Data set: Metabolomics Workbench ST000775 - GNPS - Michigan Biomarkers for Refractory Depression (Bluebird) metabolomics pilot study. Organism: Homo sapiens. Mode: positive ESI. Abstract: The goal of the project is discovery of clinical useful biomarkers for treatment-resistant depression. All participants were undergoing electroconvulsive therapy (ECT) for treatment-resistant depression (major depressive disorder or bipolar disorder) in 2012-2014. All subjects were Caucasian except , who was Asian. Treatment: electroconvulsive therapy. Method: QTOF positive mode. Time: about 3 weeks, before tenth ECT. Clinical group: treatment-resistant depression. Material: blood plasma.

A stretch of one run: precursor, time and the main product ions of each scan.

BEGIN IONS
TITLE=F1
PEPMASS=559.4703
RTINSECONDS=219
59.0641 3
195.0352 6
247.2428 2
265.2158 2
365.1110 2
437.1924 3
439.2635 3
439.3596 2
463.9802 3
499.1808 7
499.3217 3
500.3256 3
523.4402 4
523.4615 2
541.3519 3
541.4333 7
541.4784 7
559.4728 100
END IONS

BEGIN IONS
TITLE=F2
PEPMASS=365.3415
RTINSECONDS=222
57.0720 9
59.0658 16
67.0529 11
67.0563 6
81.0680 6
109.1037 100
116.9652 8
171.1479 16
185.0403 28
185.0547 10
195.0348 55
203.0492 48
203.0707 10
260.9762 8
261.0275 28
292.2238 16
304.9199 12
330.2585 21
END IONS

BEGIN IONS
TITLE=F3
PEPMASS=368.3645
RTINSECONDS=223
59.0630 100
149.0201 18
195.0371 6
221.0801 4
264.0160 5
278.0078 10
310.0215 7
333.2112 6
333.2841 7
351.2066 4
351.2412 4
368.3699 48
END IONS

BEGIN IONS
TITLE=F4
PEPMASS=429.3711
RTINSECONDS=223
59.0629 6
116.9675 16
165.0918 40
195.0363 27
235.0711 4
289.2123 13
295.1964 5
326.9646 8
329.0115 7
352.2883 7
369.8711 6
371.0591 93
383.3263 39
383.3463 8
393.2811 4
394.3836 7
412.4103 7
429.3752 100
END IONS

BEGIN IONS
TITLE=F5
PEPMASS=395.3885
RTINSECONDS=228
59.0652 6
95.0841 6
100.1142 6
109.1087 5
123.1145 6
137.1311 7
140.9888 9
149.1301 9
195.0318 24
201.0443 81
232.9746 8
274.9416 7
274.9674 7
293.0084 12
335.0516 19
378.2549 6
378.3373 24
395.3855 100
END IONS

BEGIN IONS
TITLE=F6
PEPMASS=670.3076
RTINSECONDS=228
541.1588 11
597.2144 29
653.2803 100
653.3633 5
670.3075 21
END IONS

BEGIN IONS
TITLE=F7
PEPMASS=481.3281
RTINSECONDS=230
83.0877 7
167.0706 27
168.0735 19
169.0272 20
195.0309 20
208.0367 7
256.9985 13
282.0531 10
298.0831 7
327.2910 100
410.3404 7
420.9747 26
421.2755 25
428.3571 36
446.3687 88
463.3175 15
464.3864 6
481.3252 14
END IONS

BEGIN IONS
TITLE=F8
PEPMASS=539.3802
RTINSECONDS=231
59.0636 27
104.1085 9
116.9696 2
166.0646 5
184.0749 11
281.0479 1
284.0536 4
312.9158 3
312.9358 3
323.2378 3
357.2841 3
371.0703 6
374.9743 4
375.0283 3
479.2278 7
479.2574 12
539.3784 100
END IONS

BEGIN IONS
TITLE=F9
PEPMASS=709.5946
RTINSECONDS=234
117.0916 4
175.1326 8
233.1769 10
291.2109 4
423.9591 3
425.3093 100
649.3108 4
692.5608 16
692.5955 7
700.9482 3
709.5970 42
END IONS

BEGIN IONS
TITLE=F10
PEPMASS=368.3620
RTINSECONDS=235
59.0636 100
116.9639 5
149.0254 67
263.9954 8
307.9784 25
310.3028 25
333.2685 17
351.2117 18
351.2758 26
351.3360 35
368.3572 54
END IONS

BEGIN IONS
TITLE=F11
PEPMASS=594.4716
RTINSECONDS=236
100.1121 14
259.0640 3
279.2291 34
279.2505 9
405.3795 7
457.0066 13
487.0432 6
495.4612 3
513.4628 10
523.4544 5
541.4483 3
541.4776 3
559.4447 8
559.4767 46
577.4568 3
577.4819 36
577.5421 5
594.4719 100
END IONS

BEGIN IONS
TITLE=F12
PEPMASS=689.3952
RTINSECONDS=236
116.9693 6
195.0340 100
213.1138 8
213.1334 12
405.3553 5
654.4197 7
672.4058 7
END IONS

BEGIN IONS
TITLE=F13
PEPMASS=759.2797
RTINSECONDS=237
59.0581 2
59.0654 4
86.1007 3
184.0705 48
184.0804 7
185.0746 5
282.0529 3
329.0154 8
341.0062 4
355.0679 7
371.0459 80
371.0720 4
430.0988 10
565.0602 12
565.0835 15
565.1099 4
653.4020 2
759.2895 100
END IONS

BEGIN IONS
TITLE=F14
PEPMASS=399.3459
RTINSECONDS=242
59.0623 10
173.0965 5
180.9769 8
199.0712 18
214.9513 4
217.0191 5
234.9102 4
256.9616 36
296.2957 13
299.1649 28
312.3235 5
338.9673 100
356.9847 6
363.2929 3
381.3148 17
381.3390 7
382.3336 6
382.3713 5
END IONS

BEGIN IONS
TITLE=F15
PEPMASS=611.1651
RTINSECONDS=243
281.0497 18
282.0652 12
355.0637 100
356.0649 20
371.0965 7
401.9984 21
423.3981 29
611.1618 44
END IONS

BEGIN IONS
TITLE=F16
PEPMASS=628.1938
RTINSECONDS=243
207.0338 6
223.0633 23
266.9996 20
281.0528 19
297.0831 7
341.0186 16
355.0695 88
371.1004 100
429.0899 14
445.1188 26
593.1596 8
628.1963 51
END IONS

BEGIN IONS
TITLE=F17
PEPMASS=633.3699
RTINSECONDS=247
116.9677 6
134.9807 4
195.0355 100
357.0721 4
373.1177 3
433.1058 5
571.1866 3
573.4218 8
601.4570 6
616.1607 5
616.1787 6
633.3638 9
END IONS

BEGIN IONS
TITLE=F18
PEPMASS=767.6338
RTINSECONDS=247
117.0900 4
175.1320 8
233.1749 5
291.2138 5
483.3555 100
750.5800 4
750.6081 21
767.6379 49
END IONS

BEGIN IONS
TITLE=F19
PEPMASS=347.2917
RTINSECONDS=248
111.0918 49
116.9664 100
139.0067 89
153.0581 42
180.9756 23
195.0334 18
195.0426 35
198.9548 36
199.0543 36
220.9679 37
237.0889 26
283.2264 14
287.0406 28
302.9822 29
END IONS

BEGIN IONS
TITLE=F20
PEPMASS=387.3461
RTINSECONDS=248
59.0626 17
132.9703 20
163.1276 17
193.0151 46
193.0236 18
195.0341 53
266.9569 32
282.9320 7
328.0705 24
369.0356 8
369.3355 100
370.1195 17
END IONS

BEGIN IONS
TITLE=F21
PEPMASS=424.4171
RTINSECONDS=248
89.0596 20
100.1139 100
127.1109 15
130.9309 19
133.0829 31
136.9775 8
149.0226 40
164.9709 59
182.9794 22
230.2460 30
239.1490 58
327.2070 18
364.2052 25
364.2552 37
407.2373 59
407.2829 26
407.3333 26
424.4161 20
END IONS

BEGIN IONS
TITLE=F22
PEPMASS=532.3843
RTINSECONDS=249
125.0925 11
129.0611 7
129.0932 7
195.0340 16
219.2164 9
227.1958 24
259.1514 19
313.2611 14
313.2776 23
353.2975 8
370.3177 18
370.3489 8
497.3665 25
497.4077 10
515.3170 15
515.3353 16
530.7254 7
532.3788 100
END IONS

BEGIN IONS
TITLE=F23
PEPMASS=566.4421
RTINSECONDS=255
147.1189 3
195.0361 13
196.0410 5
243.2169 4
293.2078 3
330.0107 3
335.2538 3
369.3528 100
371.0550 12
372.0580 23
391.3215 3
419.3527 15
461.3586 9
479.3739 48
548.3773 5
566.4363 65
END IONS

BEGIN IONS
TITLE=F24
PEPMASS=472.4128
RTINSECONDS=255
59.0627 28
88.0751 1
100.1229 3
103.0779 3
175.1319 2
326.9819 5
352.2458 14
412.0197 6
412.0555 4
413.2548 15
455.3345 6
455.3819 6
472.4115 100
END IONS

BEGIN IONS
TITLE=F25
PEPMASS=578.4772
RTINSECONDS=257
279.2325 8
280.2317 5
281.2415 4
307.2549 3
321.2848 4
419.3550 9
449.3552 6
461.3655 5
464.3646 3
479.3733 33
525.4455 6
525.4755 5
543.4688 22
543.4958 5
561.4874 100
END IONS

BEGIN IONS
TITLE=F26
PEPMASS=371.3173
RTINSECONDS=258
59.0628 41
111.0429 10
116.9682 50
129.0542 15
134.9817 6
147.0643 7
195.0363 100
266.9958 6
267.0044 7
268.2741 5
268.9511 9
311.0009 20
312.3326 8
326.3351 6
329.0070 27
353.0458 10
354.2170 5
371.3223 16
END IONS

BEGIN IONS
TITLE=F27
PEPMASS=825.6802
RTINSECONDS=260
117.0907 3
175.1334 8
233.1726 5
291.2145 5
541.3932 100
808.6491 28
825.6764 59
END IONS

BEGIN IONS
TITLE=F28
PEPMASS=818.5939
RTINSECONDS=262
184.0729 13
624.4150 1
678.4608 1
759.4484 1
782.5665 1
800.5777 15
801.5207 1
818.5822 100
END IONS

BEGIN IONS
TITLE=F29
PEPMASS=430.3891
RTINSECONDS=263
57.0712 1
81.0718 1
98.0978 1
116.1076 1
156.1384 3
174.1489 15
297.2778 12
372.0506 1
384.3363 1
395.3479 1
412.3804 1
430.3860 100
END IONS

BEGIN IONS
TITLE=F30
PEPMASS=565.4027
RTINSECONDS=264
116.9662 3
195.0369 24
268.9450 4
283.2065 5
311.0045 5
329.0040 12
353.0412 3
361.2578 5
371.0541 100
427.2955 5
565.4009 67
END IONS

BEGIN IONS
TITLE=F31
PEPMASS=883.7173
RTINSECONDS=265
117.0918 4
175.1319 7
233.1730 6
291.2183 4
349.2560 4
599.4332 100
866.6947 23
883.7200 74
END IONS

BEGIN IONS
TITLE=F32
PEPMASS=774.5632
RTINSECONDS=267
184.0726 21
756.5519 41
774.5573 100
END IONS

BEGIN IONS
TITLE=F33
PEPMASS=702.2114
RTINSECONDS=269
207.0345 5
223.0641 14
266.9977 17
281.0529 23
297.0805 9
315.0915 4
341.0161 33
355.0694 74
371.1024 70
415.0458 4
429.0898 45
445.1235 48
519.1405 4
661.2897 3
667.1570 4
667.1852 11
685.1943 4
702.2155 100
END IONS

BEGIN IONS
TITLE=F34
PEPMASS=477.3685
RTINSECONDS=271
59.0617 100
116.9650 14
283.2299 8
315.1572 40
376.2918 26
435.1661 16
436.3298 59
460.2637 11
460.2864 16
460.3031 5
477.3733 90
END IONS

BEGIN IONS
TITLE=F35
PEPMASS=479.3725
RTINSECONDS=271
208.0337 10
223.0602 16
267.0006 12
281.0550 11
282.0519 28
282.0660 9
298.0899 21
314.9865 36
355.0774 10
356.0692 40
371.0974 12
372.0997 67
419.3459 33
429.3601 20
444.3530 11
446.3991 21
461.3797 14
479.3686 100
END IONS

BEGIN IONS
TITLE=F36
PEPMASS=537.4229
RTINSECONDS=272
59.0627 26
195.0290 7
195.0442 9
200.0408 5
200.0591 3
238.9971 19
259.0837 4
281.0573 13
282.0537 17
372.9484 8
376.2974 6
416.0203 10
416.0447 8
417.1610 18
477.1677 6
479.3851 4
504.0979 4
537.4278 100
END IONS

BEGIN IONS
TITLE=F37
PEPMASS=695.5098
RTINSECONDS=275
338.3452 3
512.4422 21
580.5306 9
580.5642 1
636.4343 27
695.5029 100
END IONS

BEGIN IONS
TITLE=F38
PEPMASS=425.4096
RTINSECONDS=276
88.0772 100
149.0207 3
425.4090 44
END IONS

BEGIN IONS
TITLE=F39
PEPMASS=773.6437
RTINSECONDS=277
184.0746 14
376.2896 13
419.3125 4
436.3092 100
773.6354 48
END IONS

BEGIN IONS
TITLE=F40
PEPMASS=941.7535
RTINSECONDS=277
175.1334 8
233.1747 7
657.4768 99
924.7318 28
941.7589 100
END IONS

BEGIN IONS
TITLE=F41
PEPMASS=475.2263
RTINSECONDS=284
147.0201 6
148.1223 4
165.0294 3
279.1150 3
307.0382 4
307.1043 3
335.1733 4
362.0992 3
363.0973 5
363.1913 3
417.1575 7
418.1645 27
419.1642 100
475.2292 45
END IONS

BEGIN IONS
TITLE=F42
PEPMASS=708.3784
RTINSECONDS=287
88.0764 10
509.1879 2
565.2469 1
621.3076 14
706.1005 1
708.3766 100
END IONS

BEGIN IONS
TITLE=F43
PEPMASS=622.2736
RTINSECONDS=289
215.1432 4
223.0527 19
224.0553 10
271.2074 9
272.2092 11
279.1156 15
280.1180 13
335.1776 14
336.1815 17
397.0610 5
433.1540 5
434.1571 7
453.1225 17
454.1263 28
509.1850 37
510.1894 100
565.2451 16
566.2510 75
END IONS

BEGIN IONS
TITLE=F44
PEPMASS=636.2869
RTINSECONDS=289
184.0728 10
223.0422 7
223.0583 17
279.1055 10
336.1768 7
397.0677 51
454.1104 12
454.1270 4
509.2105 30
510.1969 100
565.2430 18
619.2979 78
622.2769 7
END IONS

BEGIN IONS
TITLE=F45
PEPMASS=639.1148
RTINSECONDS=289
223.0532 7
224.0562 3
271.2069 5
272.2098 6
279.1158 8
280.1190 6
335.1785 9
336.1818 9
453.1235 10
454.1270 12
509.1855 24
510.1883 33
565.2479 13
566.2502 39
620.3237 3
621.3090 21
622.3112 100
623.9471 6
END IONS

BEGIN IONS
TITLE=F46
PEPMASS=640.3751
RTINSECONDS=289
223.0526 4
279.1147 3
280.1180 4
336.1823 5
337.1849 4
454.1277 6
455.1296 8
509.1837 3
510.1897 17
511.1919 29
566.2508 8
567.2546 29
622.3144 7
623.3149 100
END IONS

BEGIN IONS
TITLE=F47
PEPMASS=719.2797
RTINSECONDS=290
184.0729 56
463.3242 3
677.2614 3
701.5625 2
701.5909 2
719.2739 100
END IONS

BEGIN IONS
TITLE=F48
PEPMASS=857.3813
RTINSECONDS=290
116.9692 4
195.0365 21
237.0829 100
643.2789 4
719.2994 5
857.3900 47
END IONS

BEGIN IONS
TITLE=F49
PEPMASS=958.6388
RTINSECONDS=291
338.3429 12
453.1259 3
509.1878 6
565.2464 11
621.3047 100
958.6406 47
END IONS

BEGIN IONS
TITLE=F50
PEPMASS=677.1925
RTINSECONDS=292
59.0631 4
184.0740 63
185.0748 9
497.2463 3
510.9220 3
579.5300 9
616.1757 16
617.1791 100
617.4407 13
660.3212 12
675.3392 4
END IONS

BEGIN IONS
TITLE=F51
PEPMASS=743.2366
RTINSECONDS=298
59.0626 12
184.0741 2
684.4781 1
743.2392 100
END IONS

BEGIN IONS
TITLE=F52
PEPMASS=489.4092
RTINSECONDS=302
59.0625 75
116.9611 8
116.9671 22
195.0367 100
237.0820 98
253.0909 8
341.0204 5
429.3116 15
431.1030 34
431.3526 14
480.8091 5
END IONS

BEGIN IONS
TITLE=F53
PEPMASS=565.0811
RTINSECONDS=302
116.9669 3
195.0362 22
310.9999 5
329.0084 12
371.0527 100
509.1805 3
565.0892 10
END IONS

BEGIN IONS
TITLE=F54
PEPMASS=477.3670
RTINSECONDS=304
59.0627 53
116.9641 4
163.0798 2
195.0352 5
271.2042 3
335.1856 8
361.0945 8
416.9753 6
416.9911 3
417.1536 4
417.1669 3
445.3745 9
460.3003 2
477.3710 100
END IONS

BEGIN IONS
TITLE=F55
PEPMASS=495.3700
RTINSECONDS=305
59.0623 5
125.0596 10
151.0805 4
153.0536 18
217.0174 5
321.2476 12
363.3186 12
374.9504 7
374.9927 4
381.3325 3
391.3633 3
413.2730 4
419.3523 100
435.3437 4
END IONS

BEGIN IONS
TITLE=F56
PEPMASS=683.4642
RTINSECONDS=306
59.0644 6
195.0268 3
195.0399 4
237.0824 4
253.0786 1
253.0932 2
371.0594 7
384.2387 1
489.4120 8
494.3795 3
545.2889 3
622.3311 9
623.2880 2
623.3085 34
666.4680 20
683.4598 100
END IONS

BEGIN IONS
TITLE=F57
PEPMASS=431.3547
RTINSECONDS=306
116.9675 20
137.0637 4
167.0705 11
193.0887 3
195.0359 78
207.1020 4
237.0831 100
431.3550 37
END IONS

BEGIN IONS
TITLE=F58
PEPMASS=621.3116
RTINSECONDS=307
223.0541 6
271.2036 4
279.1137 3
335.1799 6
397.0619 2
427.0081 4
433.1318 1
453.1171 6
453.1445 2
509.1862 20
526.2391 1
543.3278 2
556.2493 1
561.3195 3
561.3530 11
565.2441 14
603.0189 2
621.3035 100
END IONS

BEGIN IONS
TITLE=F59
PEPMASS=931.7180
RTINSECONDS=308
320.9504 10
469.3828 12
647.4354 94
647.4692 7
675.5381 23
697.4986 14
697.5359 7
708.4099 6
737.5399 18
737.5908 7
773.5168 9
869.4612 20
871.4579 100
871.5115 32
900.4888 7
914.6679 12
914.7003 29
931.7112 74
END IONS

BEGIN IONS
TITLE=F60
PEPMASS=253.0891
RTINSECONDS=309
59.0630 40
116.9686 71
134.9781 6
195.0366 100
253.0888 11
END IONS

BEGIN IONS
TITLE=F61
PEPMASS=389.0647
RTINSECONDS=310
116.9681 31
134.9779 4
195.0362 100
371.0558 22
389.0667 6
END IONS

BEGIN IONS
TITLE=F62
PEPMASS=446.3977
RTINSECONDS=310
137.0957 5
164.1098 6
165.0908 100
205.1209 5
308.2976 3
428.3861 74
429.3714 35
END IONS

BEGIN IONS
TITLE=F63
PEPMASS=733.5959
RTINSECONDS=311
184.0736 32
675.5421 100
733.5948 12
END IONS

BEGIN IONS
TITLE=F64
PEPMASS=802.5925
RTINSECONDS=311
184.0741 40
608.4684 33
742.4887 4
784.5829 100
END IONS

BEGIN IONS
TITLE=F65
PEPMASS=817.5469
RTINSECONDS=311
184.0712 26
219.1780 28
470.2184 16
475.2556 19
503.2906 31
576.2621 13
576.2810 17
632.3271 47
638.4558 11
688.3865 100
688.4398 11
713.4980 28
744.4600 32
757.5295 46
757.5698 22
759.5754 23
759.5997 15
773.5471 11
END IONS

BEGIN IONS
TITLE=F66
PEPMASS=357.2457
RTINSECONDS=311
86.0951 2
118.9205 16
133.0722 4
136.9358 6
162.9458 50
162.9737 3
222.0236 18
236.2356 12
240.0396 3
256.9634 4
264.2677 7
329.3209 4
340.3192 4
340.3527 25
348.2430 36
357.2485 100
END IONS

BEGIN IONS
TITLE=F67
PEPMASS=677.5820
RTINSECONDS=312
184.0734 100
185.0763 34
186.0766 16
659.5426 4
END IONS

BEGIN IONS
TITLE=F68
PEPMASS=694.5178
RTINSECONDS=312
407.2527 4
474.4636 11
474.4861 6
492.4563 4
492.4873 3
579.5374 95
579.5927 3
694.5171 100
END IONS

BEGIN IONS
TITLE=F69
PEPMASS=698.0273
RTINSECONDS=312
514.4566 83
515.4604 24
638.4459 100
639.4246 5
639.4579 28
695.2906 4
END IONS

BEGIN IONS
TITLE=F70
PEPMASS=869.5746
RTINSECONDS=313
184.0730 21
675.5413 100
869.5758 19
END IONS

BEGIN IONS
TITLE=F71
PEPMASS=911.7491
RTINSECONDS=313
117.0883 3
175.1320 8
233.1822 6
291.2277 3
349.2618 3
407.2926 7
599.4385 91
638.4675 3
717.5265 4
717.5547 4
894.7155 17
894.7608 9
911.7492 100
END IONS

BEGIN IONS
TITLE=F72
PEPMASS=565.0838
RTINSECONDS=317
116.9685 4
195.0360 27
268.9477 4
329.0089 12
353.0418 4
371.0540 100
565.0859 12
END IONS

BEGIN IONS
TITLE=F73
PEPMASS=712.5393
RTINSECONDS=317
184.0724 47
500.4707 4
540.4774 36
540.5096 5
664.4642 56
677.4918 13
695.4890 6
695.5115 10
700.4755 4
701.5579 100
702.5464 3
712.5305 95
END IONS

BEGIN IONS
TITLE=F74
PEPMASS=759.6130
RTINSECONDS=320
184.0735 33
701.5581 100
759.6071 16
END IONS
